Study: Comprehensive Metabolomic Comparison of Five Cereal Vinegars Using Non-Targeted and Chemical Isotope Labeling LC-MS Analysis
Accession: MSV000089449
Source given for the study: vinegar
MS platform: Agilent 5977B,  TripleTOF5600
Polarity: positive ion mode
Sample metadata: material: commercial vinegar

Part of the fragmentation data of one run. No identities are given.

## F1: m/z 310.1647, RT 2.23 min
major, 15-50% at m/z 103.0515 149.0193 158.0905 175.1194 191.1144 209.0890 255.1473 272.1569 293.1558.
dominant, 50-100% at m/z 70.0638 120.0800 169.1326 197.1248 272.1725.

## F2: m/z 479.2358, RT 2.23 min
minor, 4-15% at m/z 294.1065 407.1813 408.1748.
major, 15-50% at m/z 136.0411 153.0685 243.1387 266.1177 276.0879 344.1565 425.2115 479.2366.
dominant, 50-100% at m/z 264.0989 378.1598 395.1898.

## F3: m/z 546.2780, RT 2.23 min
minor, 4-15% at m/z 247.1238.
major, 15-50% at m/z 86.0986 102.0568 132.0999 148.0592 183.1173 211.1100 283.0943 340.1500 358.1434 358.1564 358.1727.
dominant, 50-100% at m/z 143.1201 189.1233.

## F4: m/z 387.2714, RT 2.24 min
minor, 4-15% at m/z 72.0839 112.0884 140.0825 152.1133 169.1315 175.1152 196.1461 256.1743 257.1595.
major, 15-50% at m/z 70.0681 211.1557 274.1845 370.2516.
dominant, 50-100% at m/z 387.2710.

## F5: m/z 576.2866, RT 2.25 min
trace, 0-4% at m/z 86.1016 183.1161 257.0927 522.1832 558.2009.
minor, 4-15% at m/z 60.0500 148.0590 201.1220 214.1310 358.1599 408.2196.
major, 15-50% at m/z 132.1019 173.1299.
dominant, 50-100% at m/z 219.1336.

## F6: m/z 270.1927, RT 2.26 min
minor, 4-15% at m/z 70.0681 71.0525 85.0399 86.0973 141.1058 210.1656 225.1702 253.1659.
major, 15-50% at m/z 98.0608 138.1281 166.1228.
dominant, 50-100% at m/z 183.1493 211.1446 270.1895.

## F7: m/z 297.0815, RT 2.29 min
minor, 4-15% at m/z 73.0483 121.0526 164.9857 179.0012 192.9823 205.0204 207.0402.
major, 15-50% at m/z 191.0008 203.0001 248.9893 265.0174.
dominant, 50-100% at m/z 164.0919 165.0954 281.0511.

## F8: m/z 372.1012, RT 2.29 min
minor, 4-15% at m/z 74.0481 130.0622 145.0842 265.0209 355.0865 372.1050.
major, 15-50% at m/z 73.0470 249.9925 250.9679 251.9692 267.0020 282.0579 356.0739.
dominant, 50-100% at m/z 267.9976.

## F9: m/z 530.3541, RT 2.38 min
trace, 0-4% at m/z 187.1089.
minor, 4-15% at m/z 70.0675 86.0980 300.1863 302.2048.
major, 15-50% at m/z 116.0710 185.1656 213.1599.
dominant, 50-100% at m/z 229.1540.

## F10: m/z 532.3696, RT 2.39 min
trace, 0-4% at m/z 116.0711 186.1716 284.1947 302.2374.
minor, 4-15% at m/z 72.0833 189.1229 203.1387 229.1550 230.1587.
major, 15-50% at m/z 86.0972 231.1690.
dominant, 50-100% at m/z 185.1649 213.1595 302.2094.

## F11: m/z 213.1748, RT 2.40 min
minor, 4-15% at m/z 56.0502 69.0715 70.0684 139.0417.
dominant, 50-100% at m/z 55.0598 72.0833 86.0985.

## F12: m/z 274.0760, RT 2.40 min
minor, 4-15% at m/z 70.0660 112.9185 114.9491 180.0707 212.0739 214.0576 229.0786.
major, 15-50% at m/z 72.0824 77.0419 86.0987 87.0304 133.0257 180.0618.
dominant, 50-100% at m/z 201.0446.

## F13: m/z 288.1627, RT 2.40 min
minor, 4-15% at m/z 70.0754 98.0911 145.0961 242.0266.
major, 15-50% at m/z 55.0556 70.0669 72.0796 144.1047 145.1057 157.0089 189.1199.
dominant, 50-100% at m/z 86.0969 167.0649 185.1615.

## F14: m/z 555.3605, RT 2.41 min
major, 15-50% at m/z 70.0694 126.0609 182.1132 213.1167 214.1309 324.1999 339.1844 357.1989 519.2667.
dominant, 50-100% at m/z 229.1534 309.1832 325.1871 327.2108 375.2085.

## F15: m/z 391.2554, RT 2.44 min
minor, 4-15% at m/z 86.0977 164.1078 189.1228 212.1272 214.1080 229.1560 337.1762 373.1995.
major, 15-50% at m/z 132.1019 149.0239 203.1381 230.1382 307.1630.
dominant, 50-100% at m/z 355.1867.

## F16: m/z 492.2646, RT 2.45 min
minor, 4-15% at m/z 143.1172 269.1109 286.1354.
major, 15-50% at m/z 141.1023 152.0663 169.0940 187.0724 189.1206 230.1364 304.1515 408.2143 456.2342.
dominant, 50-100% at m/z 241.1188 287.1246.

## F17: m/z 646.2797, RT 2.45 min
major, 15-50% at m/z 86.0986 132.1021 143.1169 162.0572 206.0408 259.1096 332.0803 440.1510 440.1753 646.2700.
dominant, 50-100% at m/z 188.0358 189.1235 350.0862 368.0986.

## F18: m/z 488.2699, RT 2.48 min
minor, 4-15% at m/z 90.0567 171.1081 213.1254 291.1636 300.1581 452.2319.
major, 15-50% at m/z 86.0967 132.1006 183.1135 211.1106 300.1487 404.2169.
dominant, 50-100% at m/z 143.1160 189.1209.

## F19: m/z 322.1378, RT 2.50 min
trace, 0-4% at m/z 84.0804 107.0537 146.0634.
minor, 4-15% at m/z 70.0669 112.0325 169.1293 205.0968 222.1210.
major, 15-50% at m/z 136.0667 233.0853 251.1014.
dominant, 50-100% at m/z 322.1352.

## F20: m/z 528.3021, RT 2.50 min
trace, 0-4% at m/z 70.0657 230.1390 234.0512 288.1907 338.1059 444.2217 528.2976.
minor, 4-15% at m/z 86.0984 132.1037 300.1812 327.1705.
major, 15-50% at m/z 116.0705.
dominant, 50-100% at m/z 229.1547.

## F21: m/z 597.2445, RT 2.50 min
trace, 0-4% at m/z 369.1227.
minor, 4-15% at m/z 163.0385 229.1488 500.2493 561.2856 597.2396.
dominant, 50-100% at m/z 136.0627 298.1019.

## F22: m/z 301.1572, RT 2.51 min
major, 15-50% at m/z 70.0676 71.0695 73.0855 84.0461 85.0493 169.1092 188.1048 192.9855 212.1101.
dominant, 50-100% at m/z 72.0811 136.0621 137.0624 183.1103 184.1192.

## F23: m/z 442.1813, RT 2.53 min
minor, 4-15% at m/z 120.0818 174.0735 235.1075 303.1273 388.1683.
major, 15-50% at m/z 255.1071 295.1001 323.1707 370.1362 388.1451.
dominant, 50-100% at m/z 110.0723 182.0936 210.0919 358.1418.

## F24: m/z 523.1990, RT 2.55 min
trace, 0-4% at m/z 156.0768.
minor, 4-15% at m/z 182.9501 231.1362 273.1244 425.2020 439.2156.
major, 15-50% at m/z 425.1801 469.2408.
dominant, 50-100% at m/z 273.0971.

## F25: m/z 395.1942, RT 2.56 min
major, 15-50% at m/z 72.0825 120.0794 127.0859 141.1051 143.0767 165.0504 169.0984 175.0840 228.0629 245.1463 311.1654 350.1966 378.1959.
dominant, 50-100% at m/z 186.1248.

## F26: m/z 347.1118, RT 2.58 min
minor, 4-15% at m/z 56.9686 70.0293 82.9853 86.0956 98.9763 112.9911 129.0661 187.1116 189.1198 191.0270 212.0994.
major, 15-50% at m/z 284.1645.
dominant, 50-100% at m/z 131.0013 177.0058.

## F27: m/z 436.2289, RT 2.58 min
minor, 4-15% at m/z 149.0232 156.0707 229.1575 247.1126 400.2100.
major, 15-50% at m/z 235.1067 237.1256 265.1195 295.1471 382.2018 436.2227.
dominant, 50-100% at m/z 207.1127 255.1344 352.1888.

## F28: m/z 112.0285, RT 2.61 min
trace, 0-4% at m/z 70.9412.
minor, 4-15% at m/z 55.9570 57.0361.
major, 15-50% at m/z 71.9540 82.9799.
dominant, 50-100% at m/z 56.9662.

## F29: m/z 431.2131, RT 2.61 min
major, 15-50% at m/z 86.0965 181.0971 199.1091 211.1463 247.1290 272.1317 294.1857 298.1737 344.1686 344.1855.
dominant, 50-100% at m/z 70.0673 157.0956 183.1469 185.0908.

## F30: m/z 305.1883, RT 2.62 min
minor, 4-15% at m/z 70.0670 87.0585 116.0319 136.0747 188.0797 188.1095 212.9926.
major, 15-50% at m/z 60.0482 72.0820 73.0840 114.0914 170.0791.
dominant, 50-100% at m/z 159.1133 160.1187.

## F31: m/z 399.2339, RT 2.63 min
minor, 4-15% at m/z 120.0792 122.0589 154.0860 166.0862 170.0797 188.0903 237.1258 244.0958 269.1281 381.1653.
major, 15-50% at m/z 345.1446 363.1543 399.2343.
dominant, 50-100% at m/z 315.1347.

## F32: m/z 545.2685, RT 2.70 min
trace, 0-4% at m/z 136.0733 229.1558 249.1580 293.1238.
minor, 4-15% at m/z 182.0767 251.1359 317.1463.
major, 15-50% at m/z 86.0976.
dominant, 50-100% at m/z 295.1649.

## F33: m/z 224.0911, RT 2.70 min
minor, 4-15% at m/z 119.9935 161.9566 165.9857 176.9743 191.0081 210.0208.
major, 15-50% at m/z 55.0203 96.0434 163.9634 190.0256.
dominant, 50-100% at m/z 124.0396 192.0014 208.0314 224.0902.

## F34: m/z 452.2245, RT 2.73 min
major, 15-50% at m/z 146.1191 191.0797 209.0960 237.0894 239.1021 249.0892 268.1087 342.0409 346.0289 368.2113 380.1762 398.1926.
dominant, 50-100% at m/z 297.1414 368.1819.

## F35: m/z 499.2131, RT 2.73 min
minor, 4-15% at m/z 120.0787 229.1505 285.0702.
major, 15-50% at m/z 70.0665 136.0753 166.0871 253.1281 299.1409 499.2119.
dominant, 50-100% at m/z 173.0945.

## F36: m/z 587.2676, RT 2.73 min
minor, 4-15% at m/z 136.0794 144.1039 165.0509 248.0989 249.1140.
major, 15-50% at m/z 86.0980 120.0798 182.0777 205.0945 294.1169 294.1427 295.1137 359.1917.
dominant, 50-100% at m/z 295.1677.

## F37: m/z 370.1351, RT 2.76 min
trace, 0-4% at m/z 135.0258 137.0801 146.1199 150.0667.
minor, 4-15% at m/z 72.0827 220.0783.
major, 15-50% at m/z 175.0592.
dominant, 50-100% at m/z 192.0872 238.0940.

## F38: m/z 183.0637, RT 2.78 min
minor, 4-15% at m/z 51.0255 60.9879.
major, 15-50% at m/z 67.9345 72.0785 72.9403 77.0415 84.0502 90.9011 107.0020 115.0470 137.9675.
dominant, 50-100% at m/z 55.9353 56.9448 97.9713.

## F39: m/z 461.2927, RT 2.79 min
trace, 0-4% at m/z 55.0568 70.0664 116.0733 229.1132 232.1723 360.2149.
minor, 4-15% at m/z 86.0977 132.0999 185.1684 229.1591 230.1543.
major, 15-50% at m/z 72.0830.
dominant, 50-100% at m/z 231.1701.

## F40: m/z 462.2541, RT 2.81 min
major, 15-50% at m/z 86.0981 171.1133 175.0691 187.1051 232.1742 244.1239 339.2036 357.2122 426.2283.
dominant, 50-100% at m/z 72.0833 193.0828 231.1702 270.1834 462.2512.

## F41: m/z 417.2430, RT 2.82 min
minor, 4-15% at m/z 86.1003 90.0539 115.0892 132.1041 171.1572 187.1005 199.1448 199.1917 229.1296 229.1537 239.0699 373.2258.
major, 15-50% at m/z 72.0841.
dominant, 50-100% at m/z 417.2492.

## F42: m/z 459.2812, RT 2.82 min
trace, 0-4% at m/z 132.1016 185.1644 230.1561.
minor, 4-15% at m/z 70.0674 72.0830 86.0984 116.0717.
major, 15-50% at m/z 231.1698.
dominant, 50-100% at m/z 229.1549.

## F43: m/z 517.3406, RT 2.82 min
minor, 4-15% at m/z 72.0832 116.0692 143.1176 144.1190 172.1094 231.1756 288.1701 289.1803 289.2043 307.0916.
major, 15-50% at m/z 70.0672 171.1133.
dominant, 50-100% at m/z 229.1552 230.1573.

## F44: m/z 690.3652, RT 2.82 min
minor, 4-15% at m/z 72.0841 225.1571 226.1206 231.1695 339.1978 426.2430 460.7821 462.1038.
major, 15-50% at m/z 193.0815 229.1503 232.1771 270.1854 462.2374.
dominant, 50-100% at m/z 462.2592.

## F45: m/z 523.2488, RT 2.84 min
minor, 4-15% at m/z 86.0975 165.0546 231.1753 257.1645 293.1011 296.1159 335.1310 353.1414.
major, 15-50% at m/z 136.0781 171.1140 182.0798 229.1519 239.1053.
dominant, 50-100% at m/z 523.2428.

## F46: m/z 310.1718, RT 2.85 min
trace, 0-4% at m/z 178.0587.
minor, 4-15% at m/z 60.0476 70.0692 91.0557 99.0524 103.0530 131.0034 136.0784 140.0649 150.0523 192.1171.
major, 15-50% at m/z 166.0844.
dominant, 50-100% at m/z 120.0792 211.1076.

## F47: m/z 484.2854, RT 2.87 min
trace, 0-4% at m/z 115.0863 175.1096 181.1347 214.1520 229.1527 257.1689.
minor, 4-15% at m/z 72.0849 175.1238 183.1100 247.9925 253.1520 254.1493 424.2508.
dominant, 50-100% at m/z 484.2897.

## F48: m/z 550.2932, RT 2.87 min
minor, 4-15% at m/z 72.0855 120.0804 230.1483 247.1439 284.1191 309.1416 321.9627.
major, 15-50% at m/z 158.0838 192.0679 229.1575 266.0941 302.1239 512.2238.
dominant, 50-100% at m/z 231.1707.

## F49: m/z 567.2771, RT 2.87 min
minor, 4-15% at m/z 86.1010 116.0725 231.1707 337.1374.
dominant, 50-100% at m/z 229.1534.

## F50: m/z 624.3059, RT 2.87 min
major, 15-50% at m/z 187.1034 251.1422 261.1090 279.1227 297.1380 348.1981 360.1966 378.2039 462.2441 606.2892 606.3243.
dominant, 50-100% at m/z 540.2758 552.2648 570.2839.

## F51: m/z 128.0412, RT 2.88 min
minor, 4-15% at m/z 55.0157 82.0421.
major, 15-50% at m/z 55.0591 81.0300.
dominant, 50-100% at m/z 53.0411 54.0431 128.0394.

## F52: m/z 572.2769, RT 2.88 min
trace, 0-4% at m/z 116.0687 229.1605 231.1624 431.0980.
minor, 4-15% at m/z 252.0720 344.1561 497.1995.
major, 15-50% at m/z 342.1298 344.1316 572.2834.
dominant, 50-100% at m/z 342.1142.

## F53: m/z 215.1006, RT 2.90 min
trace, 0-4% at m/z 68.0535 82.9814.
minor, 4-15% at m/z 55.9340 86.0942 196.9582.
dominant, 50-100% at m/z 70.0670 144.1015.

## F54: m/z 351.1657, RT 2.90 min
minor, 4-15% at m/z 84.0434 149.0607 171.1058 186.0939 217.0988.
major, 15-50% at m/z 84.0832 120.0827 142.1217 145.0203 169.0606 175.1183 177.0463 177.0579.
dominant, 50-100% at m/z 351.1670.

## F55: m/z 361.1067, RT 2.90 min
trace, 0-4% at m/z 86.0968 145.0547 146.0541 182.0580 182.1237 191.0095 240.9974 269.1103.
minor, 4-15% at m/z 200.1313 228.9796 307.1629.
major, 15-50% at m/z 136.9320.
dominant, 50-100% at m/z 361.1107.

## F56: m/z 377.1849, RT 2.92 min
major, 15-50% at m/z 83.0643 133.0303 152.0715 167.0774 170.0529 194.0753 211.1084 213.0834 261.0854 285.0724 293.1409.
dominant, 50-100% at m/z 72.0829 228.1302 260.1010.

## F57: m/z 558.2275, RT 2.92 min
major, 15-50% at m/z 150.0593 218.0614 295.1293 323.1158 456.1800 474.1620 474.2015 504.2177 540.1818 540.2228.
dominant, 50-100% at m/z 265.1193 293.1072 313.1320 474.1847.

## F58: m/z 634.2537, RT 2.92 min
trace, 0-4% at m/z 133.0481 265.1003.
minor, 4-15% at m/z 97.0309 115.0373 127.0398 157.0534 229.0777 271.0781 307.1042.
major, 15-50% at m/z 85.0303 634.2485.
dominant, 50-100% at m/z 175.0584.

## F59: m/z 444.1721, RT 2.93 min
major, 15-50% at m/z 81.0333 97.0299 109.0297 191.0164 205.0694 229.1527.
dominant, 50-100% at m/z 127.0368 169.0506 248.0902.

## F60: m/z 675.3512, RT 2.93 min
trace, 0-4% at m/z 603.3135.
minor, 4-15% at m/z 621.3521 639.3085 639.3388 657.3035 657.3976.
major, 15-50% at m/z 492.2487 575.2964 591.3295 621.3134.
dominant, 50-100% at m/z 591.3049 657.3470 675.3562.

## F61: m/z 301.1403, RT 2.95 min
trace, 0-4% at m/z 63.0075 97.0388.
minor, 4-15% at m/z 165.0405.
dominant, 50-100% at m/z 301.1367.

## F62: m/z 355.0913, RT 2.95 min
minor, 4-15% at m/z 56.9655 91.0535 98.9789 119.0498 123.0460 143.0020 146.0802.
major, 15-50% at m/z 74.0618 131.0005 136.0748 165.0535 182.0788 263.0411.
dominant, 50-100% at m/z 191.0207.

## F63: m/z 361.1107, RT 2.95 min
trace, 0-4% at m/z 130.0850 131.0011 157.0446 307.1559.
minor, 4-15% at m/z 118.9233 181.0031 191.0234 200.1276 209.0567 211.0181 229.0255.
major, 15-50% at m/z 136.9323 228.9759.
dominant, 50-100% at m/z 361.1158.

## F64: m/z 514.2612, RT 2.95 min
minor, 4-15% at m/z 70.0661 86.0953 112.0819 141.1089 225.1268 273.1080 273.1244 286.1722 352.1209 364.1953 399.2083.
major, 15-50% at m/z 197.1295 399.2242.
dominant, 50-100% at m/z 514.2619.

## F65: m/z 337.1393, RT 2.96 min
major, 15-50% at m/z 129.0753 130.0673 144.0768 154.0688 168.0791 182.0911 184.0780 230.0819.
dominant, 50-100% at m/z 167.0728 170.0586 182.0571 183.0944 202.0943 337.1343.

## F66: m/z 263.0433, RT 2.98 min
trace, 0-4% at m/z 56.0526 57.0619 61.0156 130.0495.
minor, 4-15% at m/z 56.9684 82.9799 98.9755 112.9907 133.0349 150.0563.
major, 15-50% at m/z 69.0722 131.0027 191.0210.
dominant, 50-100% at m/z 86.0978.

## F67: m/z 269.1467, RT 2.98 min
minor, 4-15% at m/z 119.0074 129.0103 135.0213 157.0092 159.0274.
major, 15-50% at m/z 56.9685 72.9400 82.9837 114.9497 137.0161 177.0379.
dominant, 50-100% at m/z 131.0024 155.9735 177.0044.

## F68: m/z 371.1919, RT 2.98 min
minor, 4-15% at m/z 178.9637 197.1306 206.9934 222.9379 265.0260.
major, 15-50% at m/z 73.0484 84.0464 130.0498 147.0755 248.9907 250.9664 281.0473 355.0714.
dominant, 50-100% at m/z 267.0003.

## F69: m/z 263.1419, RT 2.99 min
trace, 0-4% at m/z 57.0608 61.0149 67.0560 124.1085 130.0520.
minor, 4-15% at m/z 56.0534 98.9761 104.0533 131.0006 133.0335 191.0232.
major, 15-50% at m/z 69.0723 150.0594.
dominant, 50-100% at m/z 86.0980.

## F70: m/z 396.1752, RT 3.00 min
minor, 4-15% at m/z 123.0413 127.0885 142.0813 147.0383 170.0845 182.0728 182.0860.
major, 15-50% at m/z 72.0824 136.0792 141.1017 165.0516 212.1003 215.1052.
dominant, 50-100% at m/z 187.1066.

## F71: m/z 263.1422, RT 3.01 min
trace, 0-4% at m/z 61.0107 82.9824 84.0465 130.0519 191.0282.
minor, 4-15% at m/z 56.0550 98.9767 104.0515 131.0030 133.0317 150.0588 191.0171.
major, 15-50% at m/z 69.0720.
dominant, 50-100% at m/z 86.0978.

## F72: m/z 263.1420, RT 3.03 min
trace, 0-4% at m/z 56.0503 91.0540 98.9739 102.0572 150.0612.
minor, 4-15% at m/z 57.0617 84.0465 104.0538 130.9984 133.0303 150.0527 215.1369.
major, 15-50% at m/z 69.0720.
dominant, 50-100% at m/z 86.0979.

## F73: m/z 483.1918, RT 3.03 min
trace, 0-4% at m/z 281.0324.
minor, 4-15% at m/z 213.0834 217.0820 229.1600 281.0206 373.0852.
major, 15-50% at m/z 120.0825 177.0987 373.0648 391.0790.
dominant, 50-100% at m/z 166.0860 223.1072.

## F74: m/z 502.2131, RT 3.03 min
trace, 0-4% at m/z 171.1073 181.0503 211.0623 229.0660 251.1492 252.1409 271.0815.
minor, 4-15% at m/z 97.0281 115.0385 157.0481.
major, 15-50% at m/z 85.0292 127.0405.
dominant, 50-100% at m/z 175.0590.

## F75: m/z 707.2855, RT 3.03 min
trace, 0-4% at m/z 149.0619 689.3416.
minor, 4-15% at m/z 707.2906.
major, 15-50% at m/z 120.0811 177.1027.
dominant, 50-100% at m/z 166.0844 223.1092.

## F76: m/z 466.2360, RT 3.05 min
minor, 4-15% at m/z 382.1698 394.1820 430.2204.
major, 15-50% at m/z 188.0851 217.1279 223.1122 243.1205 245.1253 251.1046 304.1802 382.1955 412.2172 448.2228.
dominant, 50-100% at m/z 466.2361.

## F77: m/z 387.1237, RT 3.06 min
major, 15-50% at m/z 70.0661 107.0082 117.0113 125.0235 145.0068 159.0259 171.0213 177.0351 207.0143 219.0373 237.1306 251.0430.
dominant, 50-100% at m/z 169.0076 288.1990.

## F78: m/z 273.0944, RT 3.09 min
trace, 0-4% at m/z 56.9664 70.0679 84.0844 139.0852 171.1119 183.1164 255.1011.
minor, 4-15% at m/z 72.0821 180.9792 182.0876 213.0794 227.0671.
major, 15-50% at m/z 185.0896.
dominant, 50-100% at m/z 273.0903.

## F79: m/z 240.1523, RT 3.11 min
minor, 4-15% at m/z 83.0601 93.0469 95.0630 108.0472 157.0755 162.1065 207.1186.
major, 15-50% at m/z 151.0251 236.1255.
dominant, 50-100% at m/z 70.0682 86.0980 110.0728 156.0791 235.1233.

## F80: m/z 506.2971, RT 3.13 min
minor, 4-15% at m/z 70.0675 72.0796 98.0622 126.0558 289.1158 294.1765 414.1131.
major, 15-50% at m/z 169.1361 195.1088 197.1302.
dominant, 50-100% at m/z 213.1235 310.1749 407.2299 506.2899.

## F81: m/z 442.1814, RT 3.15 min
minor, 4-15% at m/z 115.0507 158.1206 213.0866 237.1185 263.0887.
major, 15-50% at m/z 120.0830 165.0646 166.0798 193.0578 205.0630 241.0810 301.1207.
dominant, 50-100% at m/z 358.1434 388.1575.

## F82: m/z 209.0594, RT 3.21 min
minor, 4-15% at m/z 56.9678.
major, 15-50% at m/z 60.9867 60.9921 70.0664 87.0034 98.9997 131.0498 133.0065 135.0250 145.0105.
dominant, 50-100% at m/z 105.0128 117.0168 173.0423 209.0587.

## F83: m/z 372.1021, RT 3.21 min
major, 15-50% at m/z 73.0479 74.0493 249.9852 250.9613 250.9724 251.9615 251.9743 266.9986 281.0452 282.0437 336.1501 354.1672 356.0713.
dominant, 50-100% at m/z 267.9973.

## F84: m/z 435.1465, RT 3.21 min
minor, 4-15% at m/z 173.0900 227.0548 273.0929 295.0577.
major, 15-50% at m/z 389.1190.
dominant, 50-100% at m/z 435.1473.

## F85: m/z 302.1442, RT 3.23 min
minor, 4-15% at m/z 86.0955 118.0366 144.1109.
major, 15-50% at m/z 127.0820 143.0795.
dominant, 50-100% at m/z 70.0669 144.1025 201.1259.

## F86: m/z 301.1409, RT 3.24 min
trace, 0-4% at m/z 71.0737 140.9722.
minor, 4-15% at m/z 70.0636 79.0571 84.0875 86.0975 98.9744 144.1001 190.0451 283.1492 284.1677 285.0450.
dominant, 50-100% at m/z 301.1405.

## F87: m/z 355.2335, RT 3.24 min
trace, 0-4% at m/z 171.1179 187.0203 250.9592 263.0443 337.0660.
minor, 4-15% at m/z 69.0722 242.1385 242.1555 266.9968 279.1201 291.1412.
major, 15-50% at m/z 227.1790.
dominant, 50-100% at m/z 86.0978 199.1824.

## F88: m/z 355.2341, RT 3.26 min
trace, 0-4% at m/z 73.0502 250.9802 355.2367.
minor, 4-15% at m/z 69.0718 242.1468.
major, 15-50% at m/z 227.1744.
dominant, 50-100% at m/z 86.0984 199.1800.

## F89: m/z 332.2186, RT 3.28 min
trace, 0-4% at m/z 225.1567.
minor, 4-15% at m/z 69.0719 155.0751 201.0893 243.1331.
major, 15-50% at m/z 84.0478 84.0831 102.0561 129.1042 130.0863 147.1133 173.0941.
dominant, 50-100% at m/z 86.0974 158.1172.

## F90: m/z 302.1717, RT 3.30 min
trace, 0-4% at m/z 84.0492 225.0408.
minor, 4-15% at m/z 56.0535 74.0637 116.0687 127.0889 131.0778 261.0126 302.1720.
major, 15-50% at m/z 201.1223.
dominant, 50-100% at m/z 70.0677 144.1019.

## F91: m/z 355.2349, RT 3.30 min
trace, 0-4% at m/z 98.9778 167.0816 241.0363.
minor, 4-15% at m/z 69.0715 267.0031.
major, 15-50% at m/z 227.1741 242.1503.
dominant, 50-100% at m/z 86.0980 199.1797.
